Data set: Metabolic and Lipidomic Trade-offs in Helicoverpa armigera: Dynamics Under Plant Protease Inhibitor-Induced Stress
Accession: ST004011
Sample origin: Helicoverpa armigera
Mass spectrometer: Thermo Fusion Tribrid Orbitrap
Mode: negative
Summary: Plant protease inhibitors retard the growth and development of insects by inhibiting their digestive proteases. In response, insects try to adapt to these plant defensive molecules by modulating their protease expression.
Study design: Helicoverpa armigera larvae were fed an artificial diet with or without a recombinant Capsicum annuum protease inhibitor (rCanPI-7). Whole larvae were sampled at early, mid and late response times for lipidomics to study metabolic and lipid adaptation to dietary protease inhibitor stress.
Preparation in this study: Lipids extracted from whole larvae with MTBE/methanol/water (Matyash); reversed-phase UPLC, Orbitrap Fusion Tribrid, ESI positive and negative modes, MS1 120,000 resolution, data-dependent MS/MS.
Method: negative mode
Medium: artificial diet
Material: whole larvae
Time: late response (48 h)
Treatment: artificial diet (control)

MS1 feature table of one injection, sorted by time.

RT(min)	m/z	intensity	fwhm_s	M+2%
10.70	846.5518	1.8e4	18	-
10.70	845.5587	1.6e4	25	-
10.70	998.5302	1.5e4	14	-
10.70	737.5215	1.1e4	14	-
10.73	891.5462	1.2e4	12	-
10.73	949.5145	1.2e4	18	-
10.73	659.4690	1.0e4	31	-
10.76	625.5059	1.2e4	16	-
10.76	1024.5060	9.5e3	21	-
10.79	856.5333	8.2e4	18	-
10.79	760.5147	6.8e4	23	-
10.79	795.4883	6.5e4	14	16
10.79	1098.5113	5.0e4	18	24
10.79	824.5683	4.3e4	21	-
10.79	451.3410	3.4e4	18	-
10.79	696.4986	3.3e4	14	-
10.79	952.5077	3.0e4	18	-
10.79	997.5263	2.9e4	16	-
10.79	863.4760	2.6e4	9	-
10.79	616.5169	2.5e4	12	-
10.79	361.1636	2.5e4	9	-
10.79	758.5351	2.4e4	14	-
10.79	593.4906	2.0e4	7	-
10.79	925.5243	1.9e4	14	-
10.79	1166.4983	1.7e4	11	-
10.79	1020.4964	1.7e4	12	-
10.79	911.5391	1.6e4	21	-
10.79	717.4729	1.5e4	12	-
10.79	599.5108	1.4e4	14	-
10.79	508.4741	1.3e4	11	-
10.79	883.4961	1.3e4	11	-
10.79	954.5069	1.1e4	11	-
10.79	903.5820	1.0e4	12	-
10.79	752.5237	1.0e4	21	-
10.82	571.4698	9.0e4	11	-
10.82	647.4882	7.9e4	11	-
10.82	387.1148	6.4e4	20	-
10.82	671.5147	5.6e4	16	-
10.82	689.5241	5.2e4	14	-
10.82	668.4572	5.1e4	11	-
10.82	613.4804	4.6e4	12	-
10.82	664.4774	4.5e4	11	-
10.82	316.9480	4.4e4	7	-
10.82	735.5666	3.0e4	18	-
10.82	640.5167	2.6e4	11	-
10.82	794.4973	2.6e4	16	-
10.82	824.4716	2.5e4	12	-
10.82	341.1092	2.5e4	19	-
10.82	931.5435	2.3e4	14	-
10.82	377.2732	2.2e4	14	-
10.82	574.4615	1.9e4	7	-
10.82	248.9607	1.9e4	12	-
10.82	636.3865	1.8e4	11	-
10.82	672.4703	1.4e4	21	-
10.82	612.5216	1.4e4	11	-
10.82	729.5557	1.3e4	21	-
10.85	765.5780	7.4e4	14	-
10.85	623.5269	6.5e4	38	-
10.85	882.5495	6.1e4	11	-
10.85	849.5511	5.4e4	14	-
10.85	790.5004	3.1e4	11	-
10.85	854.5206	2.7e4	18	-
10.85	625.4153	2.6e4	11	-
10.85	872.5672	2.2e4	18	-
10.85	887.5678	2.0e4	25	-
10.85	841.5220	1.7e4	14	-
10.85	778.5164	1.2e4	21	-
10.85	823.5373	1.1e4	19	-
10.88	635.5002	5.2e4	14	-
10.91	772.4682	8.3e4	7	-
10.91	918.4722	6.6e4	11	-
10.91	605.5171	4.4e4	21	-
10.91	615.4771	3.9e4	12	-
10.91	761.5182	3.0e4	25	-
10.91	785.5551	2.8e4	18	-
10.91	840.4549	2.1e4	12	-
10.91	889.7160	2.1e4	23	-
10.91	810.5675	2.0e4	16	-
10.91	665.5499	1.9e4	19	-
10.91	770.5352	1.9e4	18	-
10.91	844.4672	1.8e4	12	-
10.91	863.7003	1.2e4	28	-
10.91	952.2372	1.0e4	11	-
10.94	714.4676	9.6e4	12	-
10.97	691.5648	2.9e4	18	-
10.97	777.5076	2.4e4	14	-
10.97	563.4693	1.3e4	23	-
10.97	727.5175	9.7e3	12	-
10.99	714.5460	6.6e4	18	-
10.99	784.5517	6.1e4	20	-
10.99	750.5279	5.0e4	18	-
10.99	725.5350	4.5e4	14	-
10.99	737.5409	2.9e4	21	-
10.99	714.4449	2.1e4	9	-
10.99	546.4677	2.1e4	7	-
10.99	840.5782	1.6e4	12	-
10.99	688.5452	1.2e4	9	-
11.02	883.5444	4.1e4	18	16
11.02	798.4875	3.8e4	7	-
11.02	944.4886	3.4e4	11	-
11.02	824.4870	3.0e4	9	-
11.02	734.5814	2.4e4	9	-
11.02	713.5031	2.4e4	12	-
11.02	875.5688	2.2e4	16	-
11.02	747.6038	1.8e4	9	-
11.02	606.5115	1.6e4	25	-
11.02	912.5242	1.6e4	7	-
11.02	805.5275	1.5e4	9	-
11.02	776.5050	1.4e4	12	-
11.02	761.5370	1.2e4	12	-
11.02	567.5021	1.0e4	18	-
11.05	582.5133	2.2e4	11	-
11.05	847.5713	2.0e4	9	-
11.08	687.5004	3.2e4	16	-
11.11	803.5197	7.6e4	20	-
11.11	200.6408	4.0e4	16	-
11.11	397.3697	4.0e4	21	-
11.11	860.5231	2.4e4	23	-
11.11	557.4588	1.9e4	14	-
11.11	200.8902	1.8e4	16	-
11.11	586.5074	1.0e4	14	-
11.14	802.6217	5.0e4	16	-
11.14	835.6908	2.3e4	14	-
11.14	207.1482	2.2e4	23	-
11.14	809.3425	1.9e4	7	-
11.14	200.6438	1.8e4	18	-
11.14	799.5618	1.8e4	14	-
11.14	859.5739	1.7e4	12	-
11.14	802.6347	1.7e4	18	-
11.14	1182.7099	1.2e4	23	-
11.14	963.6287	1.1e4	9	-
11.14	587.5103	1.1e4	12	-
11.14	807.5746	1.1e4	7	-
11.14	200.8932	1.0e4	18	-
11.17	821.5534	5.6e4	20	-
11.17	552.5018	1.8e4	14	-
11.17	710.5143	1.5e4	16	-
11.17	795.8565	1.4e4	18	-
11.17	570.4681	1.2e4	30	-
11.17	809.3599	1.2e4	20	-
11.20	207.1451	6.6e4	21	-
11.20	673.4842	4.2e4	25	-
11.20	203.8553	3.2e4	18	-
11.20	207.3939	2.7e4	23	-
11.20	846.5718	2.2e4	21	-
11.20	203.9768	1.6e4	18	-
11.20	203.9830	1.5e4	18	-
11.20	802.4713	1.4e4	18	-
11.20	207.3970	1.2e4	21	-
11.23	770.5811	5.5e4	14	-
11.23	753.5168	1.8e4	16	-
11.23	835.7139	1.8e4	20	-
11.23	603.5010	1.6e4	23	-
11.26	207.2708	2.8e4	18	-
11.26	912.5402	2.2e4	21	-
11.26	804.5222	1.4e4	9	-
11.26	822.5294	1.0e4	21	-
11.29	828.4968	2.6e4	20	-
11.29	958.5381	1.7e4	21	-
11.29	904.5943	1.5e4	18	42
11.29	872.6028	1.0e4	16	-
11.29	942.5585	1.0e4	18	-
11.32	852.5784	5.7e4	16	-
11.32	623.4909	2.7e4	21	-
11.32	889.5849	2.6e4	21	-
11.32	828.4713	1.2e4	16	-
11.32	674.5165	1.2e4	18	-
11.35	754.5398	7.1e4	18	9
11.35	775.5508	5.4e4	14	-
11.35	788.5924	5.3e4	13	-
11.35	796.5156	4.6e4	18	-
11.35	845.5683	3.4e4	25	-
11.35	675.5474	2.4e4	13	-
11.35	764.5473	2.0e4	21	-
11.35	724.4929	1.3e4	18	-
11.35	753.5474	1.2e4	11	-
11.38	581.5172	7.2e4	20	-
11.38	886.5381	5.3e4	16	38
11.38	1032.5411	5.0e4	13	20
11.38	779.5960	3.3e4	18	-
11.38	699.5000	3.1e4	21	-
11.38	931.5537	2.5e4	21	-
11.38	1006.5251	2.3e4	14	-
11.38	800.5923	2.0e4	13	-
11.38	874.5819	1.8e4	13	-
11.38	766.5041	1.7e4	13	-
11.38	922.5803	1.7e4	16	-
11.38	491.3606	1.5e4	29	-
11.38	944.4889	1.4e4	11	-
11.38	954.5256	1.4e4	13	-
11.38	1100.5290	1.2e4	13	-
11.38	858.5889	9.7e3	18	-
11.41	690.5099	2.5e4	16	-
11.41	816.5226	1.7e4	11	-
11.41	395.3905	1.0e4	13	-
11.41	768.5166	1.0e4	18	-
11.41	1026.2577	9.5e3	9	-
11.44	858.5482	4.6e4	14	-
11.44	705.5578	3.1e4	14	-
11.44	774.4836	3.1e4	13	-
11.44	920.4901	2.4e4	9	-
11.44	554.5164	1.2e4	9	-
11.44	779.5192	1.1e4	11	-
11.44	787.5706	1.1e4	20	-
11.44	856.5372	1.0e4	22	-
11.44	844.5698	9.6e3	21	-
11.47	859.5818	8.8e4	14	-
11.47	828.6277	4.6e4	7	-
11.47	716.5752	2.3e4	11	-
11.47	659.4394	2.2e4	14	-
11.47	794.6038	2.0e4	16	-
11.47	781.5661	1.2e4	14	-
11.47	927.5679	1.0e4	13	-
11.50	599.5014	7.3e4	13	-
11.50	696.4895	2.9e4	14	-
11.50	631.5448	2.7e4	13	-
11.50	860.5049	2.4e4	23	-
11.50	536.5063	2.3e4	16	-
11.50	582.4850	1.9e4	13	-
11.50	650.5013	1.8e4	11	-
11.50	602.4943	1.7e4	14	-
11.50	872.5841	1.7e4	14	-
11.50	590.4940	1.5e4	14	-
11.50	621.5223	1.3e4	9	-
11.50	851.5471	1.1e4	9	-
11.50	660.5368	1.1e4	9	-
11.53	1183.7232	9.4e4	22	-
11.53	578.5175	5.9e4	16	11
11.53	692.5104	3.4e4	18	-
11.53	818.5323	3.0e4	14	-
11.53	790.6066	2.4e4	14	-
11.53	840.5835	1.9e4	11	-
11.53	823.5204	1.9e4	16	-
11.53	651.5599	1.7e4	29	-
11.53	676.5233	1.6e4	11	-
11.53	762.5672	1.4e4	14	-
11.53	644.5493	1.4e4	18	-
11.56	776.5921	9.3e4	14	-
11.56	742.5945	5.7e4	18	-
11.56	763.5533	4.4e4	18	-
11.56	730.5606	3.5e4	14	-
11.56	717.5591	3.3e4	18	-
11.56	608.5370	2.2e4	7	-
11.56	699.5478	1.8e4	16	-
11.56	641.5123	1.6e4	16	-
11.59	743.5024	9.5e4	14	7
11.59	411.3853	3.7e4	22	-
11.59	736.5718	1.7e4	13	-
11.59	872.5014	1.7e4	21	-
11.62	773.5420	2.6e4	18	-
11.65	729.5583	8.7e4	18	-
11.65	742.6053	3.9e4	16	-
11.65	871.5815	3.7e4	20	-
11.65	826.5052	3.4e4	14	-
11.65	533.4592	2.5e4	14	-
11.65	605.4800	2.5e4	13	-
11.65	743.5925	2.3e4	16	-
11.65	801.5768	1.9e4	9	-
11.65	765.5510	1.8e4	27	-
11.65	742.6276	1.8e4	16	-
11.65	534.4621	1.7e4	9	-
11.65	806.5463	1.4e4	21	-
11.65	894.4909	1.4e4	9	-
11.65	727.5882	1.0e4	22	-
11.68	800.5023	6.7e4	16	-
11.68	946.5033	6.6e4	14	13
11.68	836.5438	6.5e4	14	-
11.68	812.5808	6.1e4	14	-
11.68	909.5577	5.2e4	18	-
11.68	607.5323	5.0e4	20	-
11.68	862.5199	3.5e4	9	-
11.68	827.5929	3.1e4	11	-
11.68	742.4722	2.2e4	14	-
11.68	868.4897	1.9e4	16	64
11.68	1014.4927	1.9e4	9	-
11.68	904.5314	1.3e4	11	-
11.71	763.5995	8.3e4	13	16
11.71	842.5934	7.1e4	13	-
11.71	574.4992	5.9e4	9	-
11.71	667.4634	5.7e4	7	-
11.71	861.5951	4.6e4	11	-
11.71	952.5522	1.6e4	9	-
11.71	780.5202	1.6e4	9	-
11.71	891.5973	1.4e4	13	-
11.71	977.5477	1.3e4	14	-
11.71	865.5842	1.2e4	11	-
11.71	316.9485	1.1e4	11	-
11.71	882.5911	1.0e4	16	-
11.74	689.5635	7.2e4	14	13
11.74	714.5471	4.6e4	14	-
11.74	798.5311	2.0e4	14	-
11.74	858.5877	9.7e3	14	-
11.77	614.5384	9.5e4	13	-
11.77	1159.7234	3.0e4	22	-
11.77	1008.5414	2.7e4	14	-
11.77	616.5102	2.1e4	18	-
11.80	830.6425	6.6e4	41	-
11.80	862.5373	4.1e4	9	-
11.80	201.1447	3.5e4	16	-
11.80	846.5484	3.3e4	13	-
11.80	201.1477	1.6e4	16	-
11.80	201.3942	1.6e4	14	-
11.80	830.5138	1.3e4	11	-
11.80	1099.2754	1.1e4	9	100
11.80	805.5091	1.1e4	11	-
11.80	934.5351	1.1e4	14	-
11.80	880.6098	1.0e4	11	-
11.83	738.5481	5.9e4	14	-
11.83	701.5620	5.8e4	16	10
11.83	805.5352	5.5e4	16	-
11.83	804.5237	4.3e4	13	-
11.83	732.5744	2.3e4	29	-
11.83	786.6112	1.4e4	13	-
11.83	804.4995	1.3e4	14	-
11.83	706.5260	1.1e4	13	-
11.83	201.2707	1.0e4	13	-
11.86	885.5975	9.0e4	18	-
11.86	779.6089	3.2e4	16	-
11.86	580.5329	3.2e4	16	-
11.86	820.6204	2.9e4	16	-
11.86	775.5472	2.6e4	20	-
11.86	694.5269	1.9e4	16	-
11.86	798.6145	1.9e4	13	-
11.86	204.3590	1.5e4	18	-
11.86	197.4738	1.3e4	11	-
11.86	592.5330	1.2e4	14	-
11.89	911.5741	8.1e4	39	-
11.89	713.5630	4.1e4	16	-
11.89	776.5583	3.0e4	13	-
11.89	776.6395	2.5e4	16	-
11.89	816.6254	2.5e4	14	-
11.89	824.5483	2.0e4	16	-
11.89	598.4991	1.9e4	13	-
11.89	873.5954	1.6e4	18	-
11.89	833.5544	1.6e4	14	-
11.89	605.5173	1.4e4	18	-
11.89	439.4172	1.4e4	11	-
11.89	953.5859	1.1e4	13	-
11.89	811.4027	1.1e4	18	-
11.89	797.8441	1.1e4	16	-
11.92	806.6081	5.8e4	16	-
11.92	775.6551	2.2e4	14	-
11.92	701.5161	1.3e4	18	-
11.92	670.5657	1.1e4	18	-
11.95	754.5693	5.8e4	7	-
11.98	862.5197	7.7e4	34	-
11.98	726.5878	5.5e4	13	-
11.98	728.4149	5.2e4	9	-
11.98	831.6402	4.0e4	20	-
11.98	727.5882	2.6e4	14	-
11.98	830.5238	2.0e4	27	-
11.98	770.5354	1.6e4	16	-
11.98	207.8979	1.5e4	32	-
11.98	207.7748	1.4e4	18	-
11.98	200.5989	1.3e4	18	-
11.98	855.5865	1.1e4	23	-
11.98	902.5938	9.7e3	27	-
12.01	301.1668	9.4e4	13	-
12.01	805.6054	7.9e4	13	-
12.01	727.4158	6.3e4	14	-
12.01	207.6487	3.9e4	31	-
12.01	728.5132	2.5e4	16	-
12.01	729.4079	2.3e4	11	-
12.01	347.1725	1.6e4	14	-
12.01	207.6517	1.1e4	36	-
12.04	607.4970	1.5e4	14	-
12.04	777.5642	1.3e4	18	-
12.07	561.4907	4.7e4	20	-
12.07	830.6701	2.2e4	22	-
12.07	729.6010	1.8e4	11	-
12.07	914.5564	1.5e4	34	-
12.07	830.5120	1.4e4	9	-
12.07	609.5475	9.7e3	13	-
12.10	830.6561	3.2e4	31	-
12.10	847.5829	3.0e4	36	-
12.10	744.5890	2.9e4	13	-
12.10	582.5481	2.7e4	16	-
12.10	745.5902	1.9e4	11	-
12.10	823.5329	1.5e4	14	-
12.10	718.5436	1.3e4	11	-
12.10	837.7519	1.2e4	18	-
12.10	729.5936	1.2e4	9	-
12.10	637.5072	1.0e4	13	-
12.13	423.4219	9.4e4	14	-
12.13	831.5572	6.9e4	25	-
12.13	798.5562	5.2e4	27	-
12.13	728.5305	4.7e4	16	-
12.13	800.6294	4.6e4	14	-
12.13	467.4118	4.0e4	14	-
12.13	744.5175	3.4e4	14	-
12.13	696.5418	2.3e4	20	-
12.13	818.6400	2.3e4	16	-
12.13	663.5227	1.8e4	13	-
12.13	687.4717	1.1e4	22	-
12.16	714.5472	5.1e4	18	-
12.16	610.5738	3.7e4	14	-
12.16	924.5975	3.4e4	34	-
12.16	820.5512	2.9e4	11	-
12.16	618.5247	2.5e4	22	33
12.16	672.5809	2.1e4	16	-
